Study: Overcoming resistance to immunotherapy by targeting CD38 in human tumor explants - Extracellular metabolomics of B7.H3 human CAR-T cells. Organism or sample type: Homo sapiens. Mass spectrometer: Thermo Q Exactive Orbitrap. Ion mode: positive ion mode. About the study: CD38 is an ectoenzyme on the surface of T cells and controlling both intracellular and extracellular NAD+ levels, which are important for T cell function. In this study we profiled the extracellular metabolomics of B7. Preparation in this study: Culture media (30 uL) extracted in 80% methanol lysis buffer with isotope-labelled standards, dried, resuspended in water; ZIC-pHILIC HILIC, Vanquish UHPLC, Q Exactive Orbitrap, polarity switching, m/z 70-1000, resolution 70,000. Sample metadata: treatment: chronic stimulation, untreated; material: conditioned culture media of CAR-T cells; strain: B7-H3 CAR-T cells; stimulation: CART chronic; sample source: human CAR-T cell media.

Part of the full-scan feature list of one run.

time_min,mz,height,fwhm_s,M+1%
4.21,381.155,1.8e6,67,23
4.21,224.013,9.9e5,25,-
4.21,490.176,9.3e5,45,28
4.21,217.104,9.3e5,15,-
4.21,147.088,6.6e5,13,-
4.21,160.097,5.9e5,30,-
4.21,140.071,5.2e5,14,-
4.21,172.097,3.8e5,44,-
4.21,182.081,3.6e5,30,-
4.21,260.076,3.4e5,37,-
4.21,284.060,3.2e5,22,-
4.23,222.087,1.3e6,24,-
4.23,243.043,3.4e5,25,-
4.23,161.056,2.9e5,16,-
4.25,264.144,3.7e5,35,-
4.25,113.054,3.1e5,21,-
4.27,180.066,2.9e6,21,10
4.27,137.082,1.0e6,9,-
4.27,302.071,9.4e5,14,-
4.27,114.055,5.7e5,23,-
4.27,203.053,4.9e5,14,-
4.27,307.026,3.8e5,12,-
4.27,288.123,3.2e5,22,-
4.27,465.133,3.0e5,23,-
4.31,227.103,9.9e5,36,-
4.31,134.118,7.2e5,21,-
4.31,100.076,7.1e5,35,-
4.31,204.087,6.7e5,16,-
4.33,305.124,1.8e6,25,-
4.33,130.050,7.5e5,21,-
4.33,271.093,5.6e5,12,-
4.33,482.215,4.8e5,46,-
4.35,440.149,1.0e6,48,26
4.35,312.105,7.9e5,12,-
4.35,159.092,4.4e5,43,-
4.35,408.167,4.1e5,10,-
4.35,252.090,3.5e5,22,-
4.35,303.071,3.3e5,23,-
4.35,243.050,3.1e5,25,-
4.35,484.211,3.0e5,15,-
4.35,400.244,3.0e5,23,-
4.37,134.027,3.2e6,16,-
4.37,324.092,1.3e6,13,-
4.37,153.066,6.4e5,38,-
4.37,127.039,6.2e5,14,-
4.37,353.152,5.0e5,14,-
4.37,532.197,3.1e5,10,-
4.37,357.118,2.9e5,23,-
4.37,220.128,2.8e5,13,-
4.39,412.115,4.8e5,13,-
4.39,323.095,4.3e5,10,-
4.39,88.022,4.2e5,15,-
4.39,729.208,3.5e5,16,-
4.39,306.128,2.8e5,35,-
4.41,331.109,2.9e6,26,-
4.41,152.057,1.4e6,13,-
4.41,397.081,1.4e6,46,-
4.41,184.097,1.1e6,17,-
4.41,246.114,9.2e5,16,-
4.41,353.087,8.6e5,14,-
4.41,234.077,8.5e5,39,-
4.41,194.085,6.3e5,37,-
4.41,275.139,5.6e5,32,-
4.41,174.076,5.6e5,18,-
4.41,352.941,4.5e5,14,-
4.41,187.072,3.9e5,17,-
4.41,145.097,3.3e5,15,-
4.43,727.208,2.4e6,18,-
4.43,597.205,2.4e6,9,38
4.43,202.108,2.3e6,17,-
4.43,176.038,1.5e6,22,-
4.43,128.053,1.4e6,36,-
4.43,370.154,1.2e6,37,-
4.43,136.062,8.4e5,15,-
4.43,128.071,8.2e5,42,-
4.43,353.146,7.9e5,30,-
4.43,101.071,5.8e5,10,-
4.43,661.235,3.7e5,13,-
4.43,594.209,3.2e5,10,-
4.43,309.108,2.9e5,16,-
4.45,353.099,1.7e6,21,-
4.45,263.121,9.9e5,57,-
4.45,261.108,7.4e5,22,-
4.45,166.050,7.1e5,12,-
4.45,267.077,6.8e5,14,-
4.45,244.118,4.7e5,12,-
4.45,85.076,4.1e5,21,-
4.45,130.065,4.0e5,14,-
4.45,221.115,3.9e5,17,-
4.45,523.223,3.5e5,12,-
4.45,217.082,3.3e5,20,-
4.45,367.139,2.9e5,13,-
4.46,467.196,1.2e6,13,21
4.46,359.174,4.0e5,7,-
4.46,398.083,3.8e5,8,-
4.46,148.039,3.4e5,7,-
4.46,189.069,3.4e5,25,-
4.46,139.042,3.3e5,9,-
4.48,146.118,1.5e6,22,-
4.48,550.198,1.2e6,10,33
4.48,231.149,6.0e5,45,-
4.48,371.168,3.5e5,10,-
4.52,403.183,1.6e6,10,32
4.52,114.058,1.4e6,17,-
4.52,114.033,8.7e5,9,-
4.52,114.056,6.7e5,18,-
4.52,198.095,6.7e5,8,-
4.52,353.292,4.0e5,18,-
4.52,173.092,3.7e5,7,-
4.54,198.097,8.6e5,18,-
4.54,114.051,8.0e5,14,-
4.54,441.198,5.2e5,15,-
4.54,267.109,4.1e5,14,-
4.54,419.063,3.4e5,29,-
4.54,494.213,2.9e5,6,-
4.56,114.060,1.3e6,7,-
4.56,198.080,8.7e5,22,-
4.58,114.080,1.2e6,8,-
4.58,420.170,5.3e5,18,-
4.58,438.180,4.5e5,11,-
4.60,488.158,6.6e5,16,-
4.60,279.131,3.6e5,14,-
4.60,352.941,2.9e5,11,-
4.62,86.071,2.6e6,15,-
4.62,228.122,2.0e6,10,-
4.62,350.121,7.1e5,36,-
4.62,152.022,6.1e5,18,-
4.62,158.030,4.1e5,8,-
4.62,198.014,3.5e5,15,-
4.64,198.097,9.2e5,16,-
4.64,155.093,6.8e5,15,-
4.64,128.034,5.3e5,11,-
4.64,129.066,4.6e5,24,-
4.64,352.198,4.3e5,15,-
4.64,201.087,3.2e5,17,-
4.66,249.107,2.9e5,14,-
4.68,278.087,1.7e6,17,-
4.68,114.074,1.5e6,7,-
4.68,114.075,1.3e6,13,-
4.68,402.114,5.5e5,15,-
4.68,212.102,3.6e5,7,-
4.68,99.043,2.9e5,11,-
4.69,114.099,2.6e6,14,-
4.69,116.067,6.7e5,18,-
4.69,326.146,4.2e5,23,-
4.69,283.122,4.2e5,20,-
4.69,123.040,3.8e5,85,-
4.71,339.141,2.3e6,10,16
4.71,333.177,1.2e6,21,-
4.73,241.155,3.1e6,20,18
4.73,226.082,2.2e6,16,-
4.73,120.075,1.6e6,10,-
4.73,199.085,1.4e6,40,-
4.73,215.139,1.2e6,16,-
4.73,469.195,9.6e5,8,-
4.73,170.092,8.7e5,18,-
4.73,468.183,7.5e5,11,-
4.73,438.180,4.7e5,7,-
4.75,121.078,1.1e6,5,-
4.75,120.066,9.5e5,11,-
4.75,423.189,7.4e5,22,-
4.75,96.056,6.7e5,7,-
4.75,322.176,5.7e5,30,-
4.75,220.069,3.7e5,24,-
4.75,174.076,3.6e5,9,-
4.77,200.092,1.1e6,32,-
4.77,230.158,7.4e5,25,-
4.77,174.113,6.7e5,22,-
4.77,237.087,6.2e5,15,-
4.77,353.291,5.3e5,23,-
4.77,159.092,3.2e5,22,-
4.79,120.076,3.0e6,14,-
4.79,166.076,2.0e6,10,-
4.79,290.059,6.5e5,30,-
4.81,177.102,6.6e5,26,-
4.81,212.103,6.1e5,7,-
4.83,250.092,2.4e6,32,-
4.83,166.028,1.9e6,8,-
4.83,298.114,1.3e6,21,-
4.83,597.205,1.2e6,22,56
4.83,728.210,1.1e6,20,38
4.83,105.070,9.7e5,18,-
4.83,347.137,9.3e5,20,-
4.83,102.046,7.1e5,13,-
4.83,253.131,5.8e5,29,-
4.83,181.080,5.2e5,23,-
4.83,182.081,5.2e5,22,-
4.83,139.070,5.0e5,29,-
4.83,121.088,4.2e5,8,-
4.85,705.226,3.0e6,20,-
4.85,356.116,2.8e6,26,-
4.85,207.113,2.6e6,18,-
4.85,166.096,2.4e6,18,-
4.85,166.142,2.1e6,11,-
4.85,120.115,1.8e6,11,-
4.85,518.196,1.3e6,16,30
4.85,119.073,1.1e6,10,-
4.85,88.076,1.1e6,13,-
4.85,162.039,7.0e5,18,-
4.85,560.206,6.9e5,17,-
4.85,393.069,5.1e5,21,-
4.85,140.082,4.8e5,9,-
4.85,120.070,4.6e5,20,-
4.85,93.070,4.5e5,17,-
4.87,91.054,2.0e6,21,-
4.87,454.135,1.3e6,14,-
4.87,158.090,6.8e5,16,-
4.89,121.078,2.4e6,16,-
4.89,420.202,7.7e5,14,-
4.89,212.103,6.4e5,39,-
4.89,312.125,5.4e5,16,-
4.89,88.278,4.9e5,48,-
4.89,189.070,4.9e5,20,-
4.89,84.064,3.0e5,28,-
4.90,217.064,8.2e5,25,-
4.90,132.053,7.6e5,16,-
4.90,152.108,7.4e5,17,-
4.90,208.116,4.7e5,9,-
4.90,126.055,3.5e5,25,-
4.92,727.208,2.8e6,25,-
4.92,128.053,2.3e6,17,-
4.92,114.037,2.3e6,25,-
4.92,353.139,2.1e6,26,-
4.92,210.050,1.8e6,21,-
4.92,174.058,1.8e6,28,-
4.92,706.228,1.7e6,16,22
4.92,77.038,1.4e6,14,-
4.92,150.063,1.1e6,14,-
4.92,377.094,1.1e6,25,-
4.92,392.076,1.0e6,21,-
4.92,352.939,5.7e5,22,-
4.92,91.736,3.2e5,33,-
4.94,550.198,2.0e6,20,31
4.94,121.065,1.0e6,20,-
4.94,353.146,8.9e5,6,-
4.94,166.100,6.7e5,15,-
4.94,79.054,6.3e5,13,-
4.94,120.090,6.1e5,20,-
4.94,377.105,5.7e5,15,-
4.96,128.101,3.0e6,17,-
4.96,122.087,2.3e6,16,-
4.96,166.145,1.5e6,14,-
4.96,120.117,1.3e6,10,-
4.96,148.076,9.3e5,16,-
4.96,166.068,8.4e5,17,-
4.96,166.111,8.2e5,10,-
4.96,161.046,8.0e5,33,-
4.96,395.127,7.5e5,20,-
4.96,192.102,6.9e5,22,-
4.96,169.084,6.4e5,11,-
4.96,172.080,5.7e5,29,-
4.96,236.092,5.6e5,13,-
4.96,191.090,5.5e5,17,-
4.96,91.053,4.5e5,52,-
4.96,353.297,4.3e5,15,-
4.98,353.093,2.3e6,29,-
4.98,311.122,2.0e6,30,-
4.98,214.091,1.1e6,28,-
4.98,186.076,8.4e5,24,-
4.98,356.125,6.8e5,20,-
4.98,481.175,5.9e5,31,-
4.98,176.071,3.5e5,16,-
4.98,293.113,3.2e5,15,-
4.98,104.062,2.9e5,5,-
5.00,325.121,1.7e6,38,18
5.00,353.099,1.4e6,6,-
5.00,404.218,1.0e6,15,34
5.00,278.149,7.1e5,30,-
5.00,146.980,6.8e5,15,-
5.00,130.050,3.8e5,59,-
5.00,139.070,3.2e5,6,-
5.00,367.139,2.9e5,29,-
5.00,122.071,2.9e5,8,-
5.02,325.154,2.1e6,25,26
5.02,268.133,1.5e6,24,27
5.02,398.128,9.6e5,18,-
5.02,347.083,9.3e5,10,-
5.02,347.103,5.7e5,41,-
5.02,120.096,4.4e5,6,-
5.02,129.066,3.3e5,29,-
5.06,213.099,1.5e6,41,-
5.06,198.079,5.9e5,7,-
5.06,152.082,3.3e5,22,-
5.06,99.055,3.1e5,23,-
5.08,320.151,1.2e6,10,-
5.08,127.123,6.9e5,13,-
5.08,156.066,5.7e5,24,-
5.08,101.071,4.6e5,11,-
5.08,125.082,4.4e5,31,-
5.08,615.229,3.8e5,15,-
5.08,419.063,3.3e5,23,-
5.08,319.155,2.9e5,9,-
5.10,332.112,6.9e5,38,-
5.10,122.071,4.8e5,6,-
5.10,176.092,2.8e5,20,-
5.12,173.045,2.2e6,16,-
5.12,296.159,1.9e6,33,-
5.12,155.034,1.6e6,18,-
5.12,144.066,1.2e6,24,-
5.12,252.034,4.8e5,54,-
5.12,218.102,3.0e5,25,-
5.13,189.073,1.2e6,11,-
5.13,358.167,7.4e5,7,-
5.13,222.080,5.6e5,40,-
5.15,124.087,1.6e6,8,-
5.15,128.071,1.2e6,45,-
5.15,248.094,8.3e5,18,-
5.15,204.087,6.2e5,14,-
5.15,312.095,6.1e5,17,-
5.15,290.087,5.9e5,49,-
5.15,457.203,4.4e5,8,-
5.15,162.076,4.3e5,14,-
5.15,74.096,4.1e5,28,-
5.15,196.072,2.9e5,13,-
5.17,142.067,2.6e6,16,-
5.17,248.149,1.0e6,25,-
5.17,234.077,8.4e5,34,-
5.17,291.119,6.0e5,15,-
5.17,412.129,5.8e5,16,-
5.17,156.071,5.6e5,14,-
5.17,376.177,4.7e5,15,-
5.17,254.140,4.7e5,15,-
5.17,152.047,4.2e5,23,-
5.17,102.055,3.7e5,22,-
5.17,282.118,3.5e5,23,-
5.17,749.188,3.2e5,11,-
5.17,175.098,2.8e5,10,-
5.19,231.098,2.2e6,16,-
5.19,292.125,1.9e6,16,-
5.19,230.139,1.9e6,36,-
5.19,101.041,1.8e6,16,-
5.19,413.125,1.8e6,18,-
5.19,410.181,1.8e6,15,-
5.19,409.185,1.4e6,16,-
5.19,308.155,1.2e6,15,-
5.19,139.098,1.1e6,14,-
5.19,329.093,9.1e5,28,-
5.19,123.081,8.8e5,13,-
5.19,168.063,6.1e5,14,-
5.19,510.227,6.0e5,14,-
5.19,195.077,4.9e5,17,-
5.19,95.060,4.8e5,28,-
5.19,514.155,4.7e5,15,-
5.19,220.082,4.6e5,24,-
5.19,160.061,4.5e5,17,-
5.19,127.087,4.4e5,26,-
5.19,126.060,4.1e5,16,-
5.19,113.071,4.0e5,17,-
5.19,172.061,3.5e5,26,-
5.19,280.139,3.3e5,20,-
5.19,354.174,3.1e5,11,-
5.19,213.087,3.0e5,8,-
5.19,189.087,3.0e5,15,-
5.21,157.067,2.7e6,16,-
5.21,86.096,2.5e6,5,-
5.21,258.134,2.5e6,32,14
5.21,414.121,2.4e6,18,19
5.21,104.071,2.4e6,23,-
5.21,124.087,1.8e6,11,-
5.21,127.056,1.4e6,17,-
5.21,214.073,1.2e6,10,-
5.21,315.102,1.0e6,10,-
5.21,308.117,7.1e5,25,-
5.21,242.114,6.7e5,21,-
5.21,511.137,6.4e5,13,-
5.21,185.092,5.4e5,23,-
5.21,231.044,5.3e5,14,-
5.21,172.097,4.8e5,36,-
5.21,116.071,4.8e5,36,-
5.21,408.188,4.4e5,15,-
5.21,170.092,4.3e5,9,-
5.21,109.101,4.2e5,28,-
5.21,201.087,4.2e5,21,-
5.21,319.043,4.0e5,17,-
5.21,174.076,3.9e5,18,-
5.21,136.087,3.6e5,34,-
5.21,156.051,3.6e5,15,-
5.21,392.287,3.5e5,21,-
5.21,288.092,3.4e5,14,-
5.21,75.044,3.2e5,9,-
5.21,100.076,3.0e5,18,-
5.21,505.243,2.9e5,28,-
5.21,181.010,2.9e5,8,-
5.23,209.118,3.2e6,16,-
5.23,137.041,2.4e6,16,-
5.23,192.092,2.2e6,16,-
5.23,137.050,1.8e6,11,-
5.23,393.192,9.4e5,18,-
5.23,137.053,9.1e5,17,-
5.23,240.109,7.4e5,11,-
5.23,137.090,7.0e5,7,-
5.23,314.108,5.2e5,24,-
5.23,132.065,5.2e5,24,-
5.23,124.057,4.7e5,17,-
5.23,283.122,4.4e5,29,-
5.23,513.159,4.4e5,17,-
5.23,260.044,4.2e5,16,-
5.23,174.081,3.5e5,17,-
5.23,240.142,3.2e5,21,-
5.23,237.052,3.0e5,13,-
